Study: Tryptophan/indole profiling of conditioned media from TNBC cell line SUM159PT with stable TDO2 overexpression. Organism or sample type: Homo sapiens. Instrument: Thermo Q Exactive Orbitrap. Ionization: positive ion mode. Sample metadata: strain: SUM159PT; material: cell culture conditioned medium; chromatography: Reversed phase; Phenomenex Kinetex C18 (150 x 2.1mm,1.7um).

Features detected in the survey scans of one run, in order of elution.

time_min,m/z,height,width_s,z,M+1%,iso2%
2.09,326.378,6.2e3,4,-,-,-
2.10,212.201,8.1e4,2,1,15,-
2.11,284.331,6.1e4,5,1,20,-
2.11,183.174,4.1e3,7,-,-,-
2.11,351.214,3.9e3,4,-,-,-
2.11,364.357,3.1e3,4,-,-,-
2.12,337.104,3.5e4,2,-,-,-
2.12,307.188,1.8e4,2,-,-,-
2.12,302.232,5.0e3,2,-,-,-
2.12,251.200,3.9e3,3,-,-,-
2.12,217.162,3.5e3,3,-,-,-
2.12,371.326,2.5e4,3,1,26,-
2.12,104.107,1.6e4,3,-,-,-
2.12,288.253,1.4e4,2,-,-,-
2.12,252.120,1.4e4,2,-,-,-
2.12,329.230,6.0e3,3,-,-,-
2.12,307.248,5.6e3,2,-,-,-
2.12,156.042,2.5e3,9,-,-,-
2.13,80.948,2.5e4,4,-,-,-
2.13,279.206,1.8e4,2,-,-,-
2.13,299.258,1.7e4,3,-,-,-
2.13,304.300,1.2e4,7,1,21,-
2.13,281.247,1.1e4,3,1,19,-
2.13,285.204,6.0e3,3,-,-,-
2.13,339.251,3.5e3,2,-,-,-
2.13,219.174,2.7e3,4,-,-,-
2.13,197.153,2.4e3,4,-,-,-
2.14,327.214,5.5e3,4,-,-,-
2.14,186.185,5.0e3,4,-,-,-
2.14,317.269,3.6e3,3,-,-,-
2.15,244.227,3.1e4,2,-,-,-
2.15,281.165,2.1e4,3,1,25,-
2.15,182.009,8.1e3,2,-,-,-
2.15,283.238,4.9e3,3,-,-,-
2.15,790.535,4.3e3,10,1,47,-
2.15,132.035,3.1e3,3,-,-,-
2.15,197.190,2.4e3,8,-,-,-
2.15,152.047,2.4e3,10,-,-,-
2.17,354.285,8.7e3,3,-,-,-
2.17,283.020,3.7e3,2,-,-,-
2.18,300.289,9.0e3,4,1,20,-
2.18,255.232,7.0e3,3,-,-,-
2.18,359.240,6.4e3,3,-,-,-
2.18,272.222,6.7e4,3,1,19,-
2.18,316.186,8.0e3,2,-,-,-
2.18,198.185,3.4e3,3,-,-,-
2.18,430.389,3.4e3,3,-,-,-
2.18,111.039,3.2e3,6,-,-,-
2.19,271.226,4.6e3,3,-,-,-
2.19,311.269,4.4e3,3,-,-,-
2.19,360.362,3.9e3,5,-,-,-
2.19,112.087,3.9e3,4,-,-,-
2.19,79.990,2.9e3,5,-,-,-
2.19,87.398,2.9e3,3,-,-,-
2.20,101.071,2.1e5,15,-,-,-
2.20,74.096,5.4e4,8,-,-,-
2.20,209.153,7.8e3,3,-,-,-
2.20,269.258,6.8e3,4,-,-,-
2.20,387.271,3.1e3,3,-,-,-
2.20,188.958,3.1e3,27,-,-,-
2.21,289.153,1.9e5,2,1,12,-
2.21,330.180,1.1e5,2,1,18,-
2.21,312.229,7.1e4,2,1,12,-
2.21,89.068,5.4e4,7,-,-,-
2.21,98.984,4.3e4,2,-,-,-
2.21,140.011,3.7e4,2,-,-,-
2.21,211.109,3.1e4,2,-,-,-
2.21,253.227,2.8e4,3,1,15,-
2.21,104.107,2.7e4,3,-,-,-
2.21,299.219,1.5e4,2,-,-,-
2.21,122.924,7.0e3,3,-,-,-
2.21,249.185,6.4e3,2,-,-,-
2.21,184.985,5.6e3,7,-,-,-
2.21,86.096,3.2e3,3,-,-,-
2.21,210.185,3.1e3,2,-,-,-
2.21,783.068,2.8e3,9,-,-,-
2.22,365.136,5.5e4,2,1,23,-
2.22,241.177,3.4e4,2,-,-,-
2.22,200.201,2.6e4,2,1,13,-
2.22,219.195,2.1e4,2,-,-,-
2.22,335.219,1.2e4,3,1,17,-
2.22,343.154,5.8e3,2,-,-,-
2.23,163.075,1.2e4,2,-,-,-
2.24,399.250,3.2e4,2,-,-,-
2.24,421.232,2.7e4,2,-,-,-
2.24,444.308,4.8e3,2,-,-,-
2.27,301.141,8.0e4,2,1,16,-
2.27,317.115,4.4e4,2,-,-,-
2.27,279.159,3.8e4,2,-,-,-
2.27,149.023,2.3e4,2,-,-,-
2.27,342.167,8.1e3,2,-,-,-
2.27,324.217,3.3e3,2,-,-,-
2.27,306.264,3.1e3,2,-,-,-
2.28,282.279,3.9e3,3,-,-,-
2.28,87.398,2.9e3,3,-,-,-
2.28,81.617,2.8e3,11,-,-,-
2.29,90.977,6.3e4,8,-,-,-
2.29,226.951,2.7e4,23,1,3,-
2.29,135.003,1.1e4,29,-,-,-
2.29,214.216,6.1e3,2,-,-,-
